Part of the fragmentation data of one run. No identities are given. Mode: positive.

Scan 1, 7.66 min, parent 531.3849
84.083 | 2 / 90.064 | 2 / 136.065 | 1 / 188.072 | 1 / 224.114 | 2 / 343.222 | 1 / 387.214 | 1 / 497.116 | 1 / 529.368 | 2 / 531.386 | 100

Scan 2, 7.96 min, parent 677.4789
89.065 | 4 / 182.091 | 4 / 244.129 | 4 / 319.252 | 5 / 327.220 | 4 / 329.260 | 4 / 351.251 | 11 / 352.256 | 5 / 555.670 | 4 / 677.479 | 100

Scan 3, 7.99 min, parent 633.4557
100.077 | 3 / 129.931 | 3 / 184.893 | 4 / 206.052 | 3 / 285.080 | 3 / 301.138 | 3 / 302.145 | 7 / 327.228 | 7 / 351.250 | 11 / 633.452 | 100

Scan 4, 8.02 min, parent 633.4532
127.139 | 9 / 130.064 | 30 / 140.031 | 10 / 301.136 | 12 / 306.249 | 11 / 327.229 | 19 / 343.234 | 10 / 351.248 | 20 / 352.266 | 17 / 633.453 | 100

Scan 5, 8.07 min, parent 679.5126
166.085 | 8 / 287.230 | 16 / 305.244 | 12 / 321.236 | 14 / 327.233 | 6 / 351.249 | 100 / 352.255 | 19 / 378.299 | 15 / 412.278 | 7 / 677.482 | 10

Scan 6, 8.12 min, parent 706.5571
151.091 | 6 / 305.246 | 7 / 351.248 | 63 / 352.253 | 19 / 353.265 | 11 / 378.297 | 100 / 379.299 | 27 / 400.309 | 5 / 497.278 | 12 / 519.255 | 9

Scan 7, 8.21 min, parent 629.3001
86.102 | 17 / 95.088 | 18 / 130.064 | 100 / 140.034 | 22 / 175.149 | 17 / 229.195 | 17 / 234.113 | 42 / 301.141 | 44 / 366.248 | 31 / 384.249 | 24

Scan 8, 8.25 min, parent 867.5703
142.027 | 61 / 151.083 | 46 / 168.065 | 83 / 184.037 | 87 / 193.096 | 84 / 249.062 | 78 / 266.040 | 79 / 291.069 | 100 / 309.084 | 42 / 327.092 | 80

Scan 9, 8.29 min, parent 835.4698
85.099 | 6 / 188.105 | 6 / 285.242 | 100 / 285.294 | 7 / 286.248 | 15 / 299.257 | 100 / 299.303 | 7 / 300.261 | 21 / 405.164 | 7 / 580.331 | 6

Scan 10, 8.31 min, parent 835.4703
155.012 | 7 / 157.124 | 4 / 207.210 | 6 / 285.242 | 100 / 286.244 | 18 / 299.258 | 82 / 300.260 | 20 / 301.261 | 5 / 343.212 | 4 / 421.250 | 6

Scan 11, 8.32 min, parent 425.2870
93.073 | 9 / 112.035 | 11 / 133.060 | 9 / 134.092 | 11 / 147.113 | 12 / 153.033 | 10 / 186.945 | 15 / 189.011 | 9 / 209.156 | 13 / 425.288 | 100

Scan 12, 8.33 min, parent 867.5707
142.023 | 26 / 166.030 | 26 / 168.066 | 100 / 184.037 | 56 / 248.030 | 53 / 249.062 | 41 / 266.038 | 37 / 284.052 | 47 / 291.074 | 49 / 327.097 | 64

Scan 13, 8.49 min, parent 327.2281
107.083 | 11 / 120.087 | 11 / 124.089 | 11 / 163.156 | 13 / 238.121 | 14 / 240.279 | 12 / 252.098 | 11 / 279.084 | 11 / 280.294 | 13 / 327.229 | 100

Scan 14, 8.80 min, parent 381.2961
86.059 | 43 / 95.084 | 57 / 97.061 | 43 / 109.099 | 52 / 111.117 | 50 / 163.147 | 53 / 214.249 | 100 / 303.295 | 62 / 338.333 | 68 / 381.294 | 43

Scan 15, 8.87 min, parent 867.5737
126.054 | 22 / 168.065 | 100 / 184.036 | 47 / 193.102 | 21 / 248.033 | 28 / 266.047 | 34 / 291.073 | 65 / 309.081 | 27 / 310.085 | 18 / 327.091 | 59

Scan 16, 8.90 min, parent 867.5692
150.054 | 34 / 168.065 | 100 / 184.035 | 46 / 248.032 | 38 / 266.041 | 56 / 273.062 | 43 / 284.051 | 57 / 291.073 | 90 / 309.084 | 56 / 327.096 | 59

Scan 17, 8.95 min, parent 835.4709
104.131 | 10 / 233.129 | 11 / 265.178 | 12 / 285.240 | 62 / 285.818 | 11 / 286.248 | 19 / 299.256 | 100 / 299.311 | 11 / 300.259 | 30 / 833.749 | 10

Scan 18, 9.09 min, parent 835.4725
147.072 | 12 / 233.113 | 14 / 236.057 | 12 / 285.241 | 84 / 286.248 | 13 / 299.256 | 100 / 327.199 | 13 / 365.114 | 11 / 381.210 | 13 / 392.213 | 12

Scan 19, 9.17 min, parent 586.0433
135.072 | 16 / 177.115 | 16 / 203.883 | 15 / 277.134 | 15 / 295.151 | 13 / 413.982 | 24 / 475.993 | 16 / 558.016 | 100 / 558.092 | 14 / 559.024 | 24

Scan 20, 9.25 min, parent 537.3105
95.085 | 4 / 166.214 | 4 / 211.132 | 4 / 255.153 | 5 / 256.261 | 12 / 283.259 | 7 / 311.288 | 9 / 480.198 | 4 / 518.298 | 4 / 537.308 | 100

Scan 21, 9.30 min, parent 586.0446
158.968 | 12 / 171.923 | 12 / 289.935 | 19 / 290.928 | 13 / 413.974 | 19 / 475.993 | 26 / 558.014 | 100 / 558.998 | 22 / 583.420 | 21 / 586.044 | 52

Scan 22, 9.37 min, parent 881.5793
166.029 | 26 / 168.066 | 100 / 184.037 | 45 / 249.063 | 44 / 266.042 | 29 / 273.063 | 23 / 284.053 | 34 / 291.072 | 68 / 309.086 | 31 / 327.092 | 80

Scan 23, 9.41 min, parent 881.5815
142.026 | 51 / 168.065 | 79 / 184.034 | 36 / 193.094 | 53 / 248.029 | 33 / 273.065 | 37 / 284.052 | 42 / 291.074 | 100 / 309.083 | 47 / 327.094 | 60

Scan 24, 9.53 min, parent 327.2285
109.104 | 19 / 163.152 | 16 / 166.083 | 13 / 215.887 | 20 / 256.260 | 16 / 281.185 | 13 / 284.290 | 12 / 285.297 | 12 / 324.325 | 17 / 327.225 | 100

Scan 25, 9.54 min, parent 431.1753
124.084 | 6 / 138.129 | 6 / 150.132 | 6 / 151.008 | 6 / 227.125 | 6 / 259.082 | 6 / 313.137 | 8 / 415.143 | 19 / 429.276 | 7 / 431.176 | 100

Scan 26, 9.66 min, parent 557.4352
188.113 | 2 / 190.905 | 2 / 234.146 | 2 / 247.117 | 2 / 263.138 | 2 / 360.190 | 2 / 420.950 | 2 / 464.094 | 2 / 551.389 | 2 / 557.436 | 100

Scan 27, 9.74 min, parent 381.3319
95.086 | 17 / 111.113 | 16 / 121.105 | 27 / 135.116 | 25 / 154.168 | 16 / 197.126 | 18 / 324.197 | 19 / 338.337 | 18 / 339.228 | 21 / 381.330 | 100

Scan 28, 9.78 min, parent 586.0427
117.094 | 13 / 186.957 | 14 / 246.983 | 16 / 331.953 | 12 / 455.980 | 19 / 475.995 | 14 / 558.017 | 100 / 559.011 | 40 / 560.018 | 14 / 586.044 | 45

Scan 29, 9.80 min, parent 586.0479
245.942 | 10 / 279.136 | 11 / 331.952 | 11 / 393.964 | 11 / 455.981 | 14 / 475.991 | 18 / 494.006 | 11 / 558.015 | 100 / 559.008 | 16 / 586.048 | 32

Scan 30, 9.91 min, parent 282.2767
109.104 | 72 / 134.096 | 100 / 143.091 | 56 / 149.017 | 96 / 159.079 | 69 / 169.103 | 72 / 201.126 | 70 / 210.068 | 62 / 225.125 | 62 / 240.268 | 60

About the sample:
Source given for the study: environmental samples
Mass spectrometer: maXis
Preparation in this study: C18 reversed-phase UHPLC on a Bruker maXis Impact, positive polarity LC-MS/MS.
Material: bacterial isolate
Setting: cave
Title: Cave Bacteria Metabolic Profiling
